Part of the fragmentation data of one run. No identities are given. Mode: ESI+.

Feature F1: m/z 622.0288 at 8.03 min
{96.919, 7}
{97.104, 6}
{191.138, 8}
{210.117, 8}
{221.935, 5}
{229.917, 7}
{242.229, 5}
{246.978, 6}
{267.939, 9}
{269.942, 8}
{331.945, 8}
{341.108, 5}
{352.821, 5}
{356.358, 5}
{367.369, 6}
{391.975, 5}
{431.124, 7}
{435.971, 5}
{460.876, 5}
{476.981, 8}
{478.005, 9}
{540.016, 21}
{541.001, 5}
{559.014, 7}
{619.433, 18}
{619.915, 17}
{620.426, 11}
{622.029, 100}

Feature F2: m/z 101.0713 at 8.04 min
{91.505, 27}
{101.069, 100}

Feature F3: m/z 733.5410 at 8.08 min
{115.113, 5}
{118.094, 3}
{133.079, 4}
{161.137, 3}
{215.016, 3}
{231.208, 2}
{273.034, 2}
{289.963, 2}
{309.116, 3}
{317.983, 3}
{403.699, 1}
{459.779, 2}
{481.803, 2}
{499.261, 2}
{592.548, 2}
{640.046, 3}
{644.060, 3}
{649.115, 2}
{666.411, 3}
{705.427, 3}
{707.975, 3}
{722.575, 1}
{730.597, 2}
{731.236, 2}
{731.450, 1}
{731.483, 2}
{731.534, 3}
{733.543, 100}

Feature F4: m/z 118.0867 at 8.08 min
{118.053, 26}
{118.085, 100}

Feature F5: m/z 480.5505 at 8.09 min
{98.983, 12}
{185.183, 8}
{196.873, 10}
{219.161, 12}
{228.255, 10}
{297.238, 8}
{298.339, 6}
{302.802, 7}
{315.281, 12}
{316.228, 5}
{344.214, 8}
{368.853, 7}
{396.747, 6}
{399.933, 9}
{429.142, 10}
{443.371, 7}
{452.240, 8}
{465.286, 7}
{480.547, 100}

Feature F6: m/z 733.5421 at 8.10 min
{101.092, 2}
{115.098, 3}
{133.080, 2}
{159.105, 2}
{172.171, 2}
{186.119, 3}
{229.212, 2}
{233.175, 1}
{237.093, 2}
{253.846, 2}
{341.340, 2}
{361.315, 3}
{366.193, 2}
{389.252, 2}
{409.198, 2}
{446.292, 2}
{545.339, 2}
{558.568, 1}
{570.291, 2}
{575.531, 2}
{579.340, 2}
{616.421, 1}
{618.475, 2}
{642.819, 1}
{676.958, 2}
{729.603, 2}
{731.530, 2}
{733.544, 100}

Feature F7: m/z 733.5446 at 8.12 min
{99.117, 3}
{117.089, 3}
{227.220, 1}
{243.229, 2}
{258.250, 1}
{355.772, 1}
{381.892, 1}
{385.370, 2}
{417.199, 3}
{435.239, 3}
{466.376, 2}
{519.078, 1}
{523.268, 1}
{567.294, 2}
{569.885, 2}
{591.389, 2}
{615.466, 2}
{619.432, 1}
{629.670, 2}
{630.991, 2}
{675.381, 2}
{684.153, 3}
{730.391, 2}
{730.480, 15}
{730.975, 24}
{731.477, 11}
{731.981, 4}
{733.546, 100}

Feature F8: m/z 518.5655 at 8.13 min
{82.945, 6}
{111.117, 7}
{125.122, 7}
{195.043, 7}
{213.118, 4}
{240.923, 9}
{254.249, 7}
{270.310, 19}
{274.258, 7}
{293.247, 5}
{298.346, 15}
{316.925, 6}
{329.307, 5}
{341.312, 10}
{353.257, 6}
{356.060, 3}
{359.319, 6}
{377.226, 6}
{501.395, 7}
{506.812, 5}
{515.419, 6}
{516.540, 7}
{518.563, 100}

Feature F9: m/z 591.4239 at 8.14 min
{101.061, 5}
{117.090, 3}
{121.104, 6}
{157.127, 3}
{160.108, 3}
{228.116, 4}
{271.156, 3}
{273.172, 3}
{277.190, 2}
{293.192, 2}
{342.766, 3}
{349.265, 3}
{389.009, 2}
{415.105, 2}
{417.204, 2}
{445.737, 2}
{474.884, 3}
{519.345, 3}
{545.887, 2}
{549.997, 3}
{552.977, 2}
{553.222, 3}
{557.459, 6}
{577.470, 2}
{588.450, 11}
{589.410, 4}
{589.545, 2}
{591.422, 100}

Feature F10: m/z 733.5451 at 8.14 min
{133.081, 6}
{134.088, 4}
{177.110, 4}
{181.096, 5}
{213.112, 6}
{221.138, 3}
{228.119, 4}
{242.846, 2}
{257.144, 4}
{289.221, 3}
{293.184, 5}
{316.119, 3}
{321.973, 3}
{331.718, 3}
{372.014, 3}
{419.217, 3}
{431.214, 4}
{495.463, 3}
{528.603, 4}
{632.365, 4}
{669.075, 2}
{730.479, 14}
{730.596, 3}
{730.970, 26}
{731.471, 7}
{731.501, 7}
{731.972, 13}
{733.542, 100}

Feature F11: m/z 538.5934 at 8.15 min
{113.129, 7}
{145.123, 5}
{175.119, 10}
{176.132, 7}
{191.949, 5}
{228.120, 11}
{229.250, 8}
{248.062, 6}
{252.235, 9}
{268.127, 7}
{282.275, 5}
{296.321, 10}
{298.359, 11}
{313.974, 4}
{344.964, 5}
{352.804, 7}
{371.235, 9}
{377.045, 7}
{429.947, 6}
{475.092, 6}
{475.275, 7}
{511.810, 6}
{521.446, 28}
{536.336, 6}
{536.570, 13}
{536.614, 63}
{537.065, 4}
{538.590, 100}

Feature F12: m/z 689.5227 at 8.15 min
{101.060, 6}
{177.111, 8}
{199.114, 5}
{202.993, 4}
{222.191, 4}
{243.150, 4}
{265.164, 4}
{289.169, 3}
{339.969, 2}
{341.343, 4}
{342.325, 2}
{342.764, 5}
{345.763, 4}
{409.157, 3}
{419.342, 3}
{448.805, 3}
{521.283, 2}
{538.945, 4}
{618.385, 3}
{650.971, 3}
{656.387, 3}
{675.558, 2}
{686.439, 7}
{686.953, 30}
{687.458, 15}
{687.697, 3}
{687.962, 6}
{689.518, 100}

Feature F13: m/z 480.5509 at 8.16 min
{114.961, 6}
{133.081, 8}
{191.884, 8}
{192.943, 5}
{235.988, 7}
{237.079, 3}
{273.182, 5}
{283.181, 5}
{287.142, 6}
{358.749, 4}
{367.983, 5}
{452.762, 1}
{461.978, 4}
{478.402, 3}
{478.502, 4}
{480.550, 100}

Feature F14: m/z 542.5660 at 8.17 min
{126.091, 4}
{151.152, 4}
{161.130, 4}
{178.057, 2}
{209.083, 3}
{228.117, 3}
{230.133, 3}
{243.005, 2}
{248.992, 3}
{256.829, 3}
{273.187, 5}
{290.283, 7}
{296.339, 3}
{298.346, 3}
{299.358, 3}
{306.318, 3}
{319.217, 4}
{335.226, 3}
{395.992, 4}
{397.335, 3}
{458.977, 3}
{500.999, 3}
{505.694, 3}
{539.487, 2}
{539.601, 4}
{540.400, 3}
{540.589, 3}
{542.566, 100}

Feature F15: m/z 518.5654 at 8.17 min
{83.060, 9}
{147.102, 8}
{205.149, 7}
{227.195, 9}
{229.014, 5}
{239.157, 6}
{264.863, 5}
{267.179, 6}
{271.016, 4}
{271.279, 6}
{272.265, 4}
{277.136, 3}
{285.286, 11}
{294.332, 12}
{298.353, 10}
{318.985, 8}
{327.227, 5}
{332.789, 6}
{336.836, 4}
{366.198, 9}
{429.024, 4}
{453.054, 4}
{456.440, 4}
{479.334, 3}
{503.126, 5}
{515.200, 6}
{516.550, 10}
{518.564, 100}

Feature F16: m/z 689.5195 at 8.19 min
{131.103, 3}
{133.085, 2}
{145.123, 3}
{175.132, 4}
{199.127, 2}
{233.172, 2}
{259.258, 3}
{291.217, 2}
{360.978, 2}
{364.877, 2}
{391.026, 2}
{417.239, 1}
{429.248, 2}
{503.326, 2}
{507.655, 1}
{545.436, 2}
{565.247, 2}
{578.335, 2}
{599.441, 1}
{617.414, 1}
{620.410, 2}
{664.424, 1}
{679.436, 2}
{686.444, 7}
{686.948, 18}
{687.444, 14}
{687.960, 7}
{689.515, 100}

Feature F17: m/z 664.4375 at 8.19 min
{89.058, 4}
{111.137, 4}
{115.106, 3}
{121.015, 4}
{145.119, 3}
{177.107, 5}
{197.222, 4}
{213.118, 4}
{221.136, 3}
{232.124, 3}
{287.139, 3}
{311.292, 3}
{322.272, 5}
{359.200, 3}
{386.332, 3}
{387.234, 4}
{419.237, 3}
{474.410, 3}
{477.762, 3}
{485.348, 3}
{513.361, 3}
{515.924, 3}
{529.331, 3}
{550.309, 4}
{643.598, 3}
{661.964, 9}
{662.446, 10}
{664.436, 100}

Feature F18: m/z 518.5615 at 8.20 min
{106.057, 9}
{171.077, 4}
{179.008, 7}
{197.993, 7}
{213.221, 10}
{228.130, 7}
{243.230, 4}
{245.107, 4}
{254.817, 5}
{270.313, 25}
{270.338, 11}
{279.800, 6}
{295.322, 3}
{297.336, 7}
{298.342, 4}
{355.865, 6}
{373.269, 6}
{388.078, 4}
{439.119, 6}
{463.285, 5}
{467.385, 7}
{480.294, 5}
{505.314, 4}
{515.236, 6}
{516.536, 8}
{518.565, 100}

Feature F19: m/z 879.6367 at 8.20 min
{228.127, 6}
{233.076, 6}
{355.281, 7}
{359.979, 8}
{407.875, 6}
{433.291, 5}
{438.845, 7}
{464.095, 5}
{495.171, 5}
{500.364, 7}
{596.581, 7}
{599.325, 8}
{626.317, 9}
{664.423, 6}
{665.407, 6}
{677.887, 6}
{803.377, 5}
{814.321, 5}
{833.949, 6}
{844.849, 7}
{847.202, 5}
{849.214, 7}
{851.347, 7}
{858.693, 5}
{875.572, 9}
{877.069, 8}
{877.607, 9}
{879.626, 100}

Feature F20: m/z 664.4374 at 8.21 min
{89.056, 6}
{103.076, 8}
{131.106, 7}
{131.117, 7}
{135.031, 8}
{205.142, 7}
{242.852, 6}
{278.797, 8}
{301.270, 8}
{319.282, 6}
{325.839, 6}
{405.203, 6}
{407.848, 8}
{419.224, 6}
{442.251, 7}
{444.187, 6}
{473.266, 7}
{525.228, 6}
{557.440, 7}
{569.400, 8}
{576.337, 6}
{643.544, 7}
{644.583, 7}
{648.743, 9}
{653.950, 7}
{661.957, 12}
{662.889, 6}
{664.435, 100}

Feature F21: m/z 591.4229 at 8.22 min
{95.088, 11}
{147.099, 11}
{197.111, 11}
{232.118, 8}
{252.235, 11}
{279.238, 9}
{293.215, 6}
{309.332, 10}
{311.220, 15}
{314.771, 6}
{317.201, 6}
{319.221, 8}
{339.248, 9}
{381.255, 6}
{407.365, 5}
{447.247, 8}
{447.326, 7}
{465.949, 6}
{483.270, 8}
{505.345, 9}
{509.806, 9}
{526.361, 5}
{535.556, 5}
{554.390, 5}
{557.456, 6}
{573.450, 6}
{589.412, 26}
{591.419, 100}

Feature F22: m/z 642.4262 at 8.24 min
{132.999, 26}
{159.141, 24}
{208.139, 22}
{221.131, 27}
{228.114, 27}
{229.126, 28}
{261.222, 42}
{309.168, 25}
{315.004, 26}
{343.152, 18}
{375.187, 32}
{391.291, 18}
{403.105, 29}
{403.214, 20}
{418.809, 24}
{544.883, 30}
{604.429, 18}
{606.504, 25}
{616.383, 23}
{638.957, 27}
{639.962, 26}
{640.462, 20}
{640.540, 40}
{640.727, 29}
{642.423, 100}

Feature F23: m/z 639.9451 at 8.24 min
{85.066, 98}
{97.100, 91}
{98.105, 60}
{115.073, 72}
{127.150, 59}
{141.163, 56}
{177.108, 59}
{183.057, 58}
{236.916, 78}
{241.219, 65}
{244.092, 54}
{261.220, 81}
{281.056, 46}
{305.842, 48}
{316.769, 75}
{377.973, 50}
{386.738, 65}
{391.298, 55}
{392.301, 57}
{436.002, 46}
{437.080, 50}
{492.155, 76}
{524.849, 61}
{575.619, 56}
{582.806, 58}
{631.935, 71}
{637.422, 48}
{639.944, 100}

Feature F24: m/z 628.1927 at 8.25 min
{198.928, 20}
{207.033, 55}
{208.031, 23}
{219.149, 19}
{223.058, 52}
{225.059, 18}
{264.093, 17}
{266.994, 29}
{267.991, 18}
{281.052, 21}
{283.041, 21}
{341.019, 45}
{355.069, 73}
{356.076, 71}
{359.028, 27}
{361.014, 24}
{371.099, 100}
{372.106, 65}
{373.095, 23}
{416.800, 21}
{429.078, 24}
{445.128, 27}
{445.152, 29}
{446.118, 31}
{567.404, 22}
{598.396, 34}
{610.320, 19}
{626.432, 20}

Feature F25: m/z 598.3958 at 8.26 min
{89.058, 7}
{125.131, 6}
{177.111, 4}
{179.124, 5}
{183.211, 4}
{249.235, 4}
{250.186, 6}
{253.296, 4}
{262.223, 4}
{288.259, 5}
{336.750, 4}
{341.346, 3}
{382.951, 4}
{395.226, 5}
{405.371, 5}
{422.975, 3}
{426.294, 4}
{469.344, 3}
{497.392, 4}
{545.508, 4}
{557.436, 4}
{577.472, 3}
{579.490, 7}
{587.390, 3}
{595.921, 7}
{596.427, 4}
{596.620, 5}
{598.396, 100}

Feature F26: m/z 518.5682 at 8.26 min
{219.160, 8}
{224.113, 8}
{237.157, 7}
{270.310, 30}
{271.258, 4}
{294.322, 6}
{298.354, 7}
{299.041, 6}
{303.195, 3}
{325.225, 4}
{364.747, 4}
{370.252, 7}
{394.977, 4}
{439.185, 5}
{461.368, 4}
{477.399, 5}
{481.855, 1}
{481.898, 4}
{502.392, 4}
{503.402, 4}
{516.351, 7}
{516.547, 11}
{516.899, 2}
{518.567, 100}

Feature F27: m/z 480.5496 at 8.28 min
{119.081, 7}
{133.081, 6}
{141.164, 5}
{169.154, 4}
{228.121, 10}
{228.267, 5}
{233.187, 5}
{244.217, 6}
{257.245, 1}
{309.191, 4}
{310.316, 4}
{316.287, 5}
{318.077, 2}
{319.254, 3}
{365.263, 4}
{424.325, 2}
{465.267, 3}
{466.187, 3}
{480.548, 100}

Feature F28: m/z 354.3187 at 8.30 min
{77.007, 12}
{97.047, 8}
{99.060, 27}
{101.040, 13}
{111.061, 5}
{111.113, 7}
{113.079, 19}
{117.070, 15}
{127.156, 6}
{140.087, 9}
{142.065, 8}
{163.110, 5}
{181.192, 9}
{223.885, 9}
{251.214, 8}
{253.196, 7}
{255.242, 5}
{267.256, 5}
{273.185, 6}
{285.256, 7}
{295.279, 9}
{313.289, 32}
{314.290, 6}
{331.299, 100}
{332.313, 16}
{333.297, 17}
{337.299, 7}
{354.318, 73}

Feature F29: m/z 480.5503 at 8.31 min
{103.076, 6}
{162.902, 5}
{178.171, 6}
{203.179, 6}
{206.119, 4}
{228.119, 12}
{231.175, 8}
{231.920, 3}
{270.313, 5}
{282.056, 4}
{308.695, 5}
{326.364, 4}
{404.220, 3}
{422.789, 9}
{441.263, 5}
{441.374, 8}
{442.816, 6}
{461.439, 4}
{478.402, 4}
{480.547, 100}

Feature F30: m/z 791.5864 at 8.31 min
{228.118, 12}
{270.964, 3}
{297.927, 9}
{299.183, 7}
{309.281, 3}
{435.177, 3}
{472.666, 4}
{488.766, 4}
{490.314, 5}
{520.324, 3}
{520.621, 4}
{546.327, 4}
{555.362, 8}
{564.365, 3}
{571.481, 7}
{577.176, 4}
{583.840, 2}
{584.878, 3}
{599.451, 4}
{734.263, 4}
{735.498, 4}
{735.656, 4}
{744.591, 6}
{755.519, 4}
{786.318, 4}
{787.652, 4}
{789.609, 4}
{791.588, 100}

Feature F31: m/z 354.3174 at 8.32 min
{75.024, 6}
{85.045, 11}
{99.060, 11}
{111.113, 9}
{114.083, 10}
{127.095, 7}
{141.118, 8}
{143.104, 11}
{171.052, 7}
{228.119, 18}
{241.197, 8}
{245.226, 6}
{246.233, 7}
{295.275, 18}
{296.277, 9}
{313.270, 9}
{313.293, 21}
{314.301, 11}
{315.293, 7}
{330.791, 10}
{331.303, 92}
{332.311, 27}
{333.314, 8}
{335.240, 6}
{335.286, 6}
{336.308, 6}
{349.299, 7}
{354.318, 100}

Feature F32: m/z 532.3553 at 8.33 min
{89.059, 9}
{121.100, 9}
{133.086, 35}
{135.089, 9}
{144.083, 8}
{166.089, 15}
{178.010, 8}
{178.106, 10}
{194.994, 9}
{217.041, 13}
{232.126, 12}
{297.133, 12}
{315.296, 7}
{336.832, 10}
{359.760, 9}
{368.158, 9}
{386.381, 11}
{475.716, 8}
{486.286, 9}
{493.347, 12}
{494.312, 9}
{507.302, 8}
{521.873, 13}
{522.383, 14}
{529.379, 8}
{529.878, 9}
{530.380, 7}
{532.357, 100}

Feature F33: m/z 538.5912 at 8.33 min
{100.113, 5}
{172.145, 5}
{185.075, 3}
{228.120, 10}
{239.234, 5}
{253.039, 2}
{254.244, 4}
{282.280, 5}
{283.282, 4}
{284.334, 9}
{298.341, 6}
{299.350, 5}
{383.843, 6}
{384.706, 2}
{416.199, 4}
{462.952, 4}
{472.315, 3}
{495.225, 4}
{497.012, 5}
{501.293, 2}
{535.525, 4}
{536.604, 56}
{538.589, 100}

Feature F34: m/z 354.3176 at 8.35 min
{113.076, 40}
{117.068, 40}
{118.033, 37}
{127.092, 7}
{139.041, 28}
{143.088, 41}
{147.086, 52}
{189.954, 25}
{226.118, 29}
{295.275, 29}
{313.293, 34}
{313.325, 34}
{314.293, 35}
{329.298, 23}
{331.302, 100}
{336.315, 46}
{337.303, 27}
{339.329, 23}
{346.004, 6}
{352.310, 41}

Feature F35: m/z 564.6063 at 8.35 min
{213.123, 2}
{228.120, 5}
{242.847, 1}
{259.204, 2}
{277.057, 1}
{278.226, 2}
{281.290, 3}
{282.278, 8}
{294.318, 3}
{296.343, 1}
{298.340, 7}
{299.307, 1}
{300.358, 3}
{309.324, 1}
{310.309, 4}
{312.326, 6}
{339.235, 3}
{364.076, 1}
{424.728, 1}
{436.254, 1}
{451.284, 2}
{531.410, 2}
{542.305, 1}
{558.066, 2}
{561.389, 1}
{562.595, 2}
{562.619, 4}
{564.606, 100}

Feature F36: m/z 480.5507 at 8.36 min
{98.986, 7}
{140.063, 4}
{149.136, 4}
{155.105, 6}
{195.080, 4}
{205.153, 4}
{228.266, 6}
{244.842, 4}
{270.308, 5}
{274.112, 7}
{285.334, 4}
{286.987, 4}
{298.346, 4}
{299.057, 4}
{299.349, 4}
{394.994, 2}
{439.371, 4}
{443.352, 4}
{465.224, 4}
{477.330, 3}
{477.384, 3}
{477.702, 2}
{480.547, 100}

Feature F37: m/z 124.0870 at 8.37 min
{123.089, 15}
{124.087, 100}
{124.111, 6}
{124.404, 1}

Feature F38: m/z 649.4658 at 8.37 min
{89.001, 3}
{105.056, 2}
{182.127, 2}
{193.152, 2}
{197.147, 3}
{202.059, 3}
{226.106, 2}
{228.126, 4}
{255.157, 2}
{259.112, 3}
{265.013, 2}
{271.146, 2}
{340.123, 2}
{366.871, 2}
{387.225, 3}
{388.252, 2}
{425.334, 2}
{483.331, 2}
{563.315, 1}
{564.359, 3}
{600.866, 2}
{604.417, 1}
{621.893, 3}
{646.506, 2}
{647.122, 2}
{647.415, 2}
{647.467, 3}
{649.460, 100}

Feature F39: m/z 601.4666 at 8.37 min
{228.125, 24}
{233.209, 4}
{284.053, 7}
{304.117, 8}
{324.730, 3}
{362.756, 4}
{396.034, 1}
{396.845, 1}
{412.769, 6}
{414.692, 3}
{425.321, 5}
{432.348, 2}
{434.959, 2}
{436.123, 4}
{437.107, 1}
{486.973, 4}
{505.923, 4}
{538.610, 2}
{552.920, 3}
{565.372, 5}
{580.496, 4}
{594.903, 2}
{601.468, 100}

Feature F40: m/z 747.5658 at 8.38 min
{155.102, 46}
{228.118, 100}
{245.120, 70}
{247.156, 80}
{322.239, 64}
{356.065, 60}
{363.319, 41}
{403.231, 63}
{411.482, 52}
{481.540, 36}
{486.017, 41}
{503.304, 51}
{510.019, 44}
{538.308, 40}
{541.677, 36}
{550.602, 36}
{587.538, 58}
{598.736, 38}
{645.388, 53}
{663.452, 42}
{702.414, 49}
{718.514, 48}
{722.474, 38}
{730.588, 69}
{738.502, 47}
{744.009, 51}
{744.506, 38}
{744.999, 42}

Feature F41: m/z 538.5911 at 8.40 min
{188.071, 6}
{228.119, 7}
{265.251, 5}
{272.202, 9}
{275.802, 4}
{279.178, 2}
{282.274, 17}
{283.279, 4}
{284.331, 6}
{298.352, 9}
{299.312, 8}
{301.201, 4}
{317.194, 6}
{336.372, 7}
{343.323, 6}
{367.271, 9}
{372.733, 4}
{384.328, 5}
{447.770, 2}
{473.050, 5}
{504.183, 5}
{535.597, 5}
{536.380, 5}
{536.612, 94}
{538.586, 100}

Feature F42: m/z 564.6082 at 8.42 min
{124.036, 4}
{175.127, 2}
{177.110, 3}
{228.117, 9}
{251.118, 3}
{281.293, 7}
{282.280, 25}
{283.284, 3}
{284.281, 3}
{293.213, 3}
{294.313, 3}
{298.342, 2}
{299.300, 9}
{299.349, 6}
{300.305, 2}
{309.326, 5}
{310.308, 24}
{312.328, 3}
{327.333, 4}
{375.248, 3}
{404.307, 4}
{429.775, 2}
{463.722, 3}
{492.905, 2}
{525.391, 3}
{560.886, 5}
{562.589, 6}
{564.608, 100}

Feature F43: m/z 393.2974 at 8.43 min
{98.984, 11}
{106.024, 3}
{149.027, 49}
{149.936, 2}
{150.025, 19}
{154.154, 8}
{167.036, 26}
{181.191, 8}
{228.124, 21}
{353.903, 11}
{370.727, 2}
{391.247, 5}
{391.343, 6}
{391.399, 6}
{393.293, 100}

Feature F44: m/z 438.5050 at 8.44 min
{89.063, 6}
{148.028, 1}
{186.222, 1}
{271.312, 6}
{295.144, 3}
{319.794, 3}
{321.197, 4}
{367.806, 3}
{374.799, 5}
{381.341, 2}
{438.502, 100}

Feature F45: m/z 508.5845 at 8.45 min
{133.087, 7}
{134.087, 3}
{199.007, 4}
{230.125, 9}
{238.102, 3}
{241.986, 11}
{267.057, 13}
{299.339, 5}
{307.872, 7}
{343.203, 9}
{370.937, 8}
{405.373, 4}
{407.307, 15}
{465.032, 9}
{470.367, 9}
{488.786, 5}
{506.444, 7}
{506.559, 28}
{508.578, 100}

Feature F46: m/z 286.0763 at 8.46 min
{133.074, 12}
{206.169, 16}
{228.084, 9}
{228.121, 100}
{229.027, 18}
{229.165, 11}
{233.191, 10}
{233.896, 11}
{249.181, 4}
{253.212, 14}
{261.905, 14}
{274.017, 4}
{284.280, 19}
{284.309, 27}

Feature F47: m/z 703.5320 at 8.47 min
{121.104, 3}
{133.088, 3}
{173.155, 3}
{175.132, 5}
{255.154, 3}
{258.816, 3}
{261.212, 3}
{264.183, 7}
{329.187, 4}
{349.752, 6}
{362.324, 3}
{402.233, 5}
{447.847, 3}
{451.186, 3}
{456.362, 5}
{457.288, 4}
{460.669, 2}
{496.264, 2}
{505.330, 2}
{511.412, 4}
{543.368, 3}
{550.901, 2}
{578.881, 2}
{585.269, 3}
{614.743, 3}
{630.417, 2}
{685.510, 3}
{703.527, 100}

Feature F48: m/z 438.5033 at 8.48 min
{96.932, 7}
{144.066, 7}
{208.010, 4}
{270.307, 5}
{271.320, 3}
{272.011, 6}
{282.935, 5}
{325.223, 4}
{350.905, 8}
{386.062, 3}
{426.847, 3}
{436.273, 3}
{436.803, 6}
{438.502, 100}

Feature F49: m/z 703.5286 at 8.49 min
{99.084, 4}
{172.978, 4}
{178.943, 5}
{251.967, 4}
{261.219, 10}
{267.212, 5}
{276.147, 4}
{289.203, 4}
{291.221, 4}
{321.269, 5}
{347.293, 4}
{353.783, 4}
{355.236, 4}
{365.802, 3}
{430.096, 4}
{476.269, 4}
{487.320, 4}
{490.281, 7}
{501.264, 3}
{511.404, 3}
{518.255, 4}
{523.195, 4}
{527.393, 4}
{642.422, 3}
{654.119, 4}
{685.532, 4}
{691.464, 5}
{703.533, 100}

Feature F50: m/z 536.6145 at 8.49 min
{98.982, 7}
{103.074, 5}
{117.087, 6}
{200.857, 6}
{225.043, 5}
{228.118, 11}
{243.844, 8}
{248.993, 8}
{250.083, 5}
{268.941, 6}
{281.297, 6}
{282.282, 11}
{299.059, 8}
{308.111, 5}
{309.108, 5}
{337.363, 5}
{356.070, 4}
{364.890, 6}
{369.818, 4}
{398.154, 4}
{415.483, 7}
{441.299, 4}
{459.302, 7}
{471.703, 4}
{471.793, 5}
{488.112, 7}
{502.668, 4}
{536.612, 100}

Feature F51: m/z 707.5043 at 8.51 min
{117.090, 7}
{175.130, 3}
{197.110, 4}
{228.173, 3}
{233.172, 6}
{272.211, 4}
{278.034, 3}
{313.195, 4}
{329.203, 5}
{363.815, 3}
{453.226, 3}
{485.369, 5}
{487.330, 3}
{503.003, 3}
{532.920, 4}
{556.825, 3}
{568.830, 3}
{619.404, 4}
{624.999, 4}
{648.501, 3}
{677.988, 3}
{682.117, 5}
{687.404, 3}
{693.473, 3}
{704.540, 8}
{705.497, 4}
{705.547, 7}
{707.505, 100}

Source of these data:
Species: Homo sapiens
Mass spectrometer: maXis
Preparation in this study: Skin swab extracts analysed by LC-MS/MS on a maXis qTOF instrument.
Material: skin swab extract
Study: skin swabs
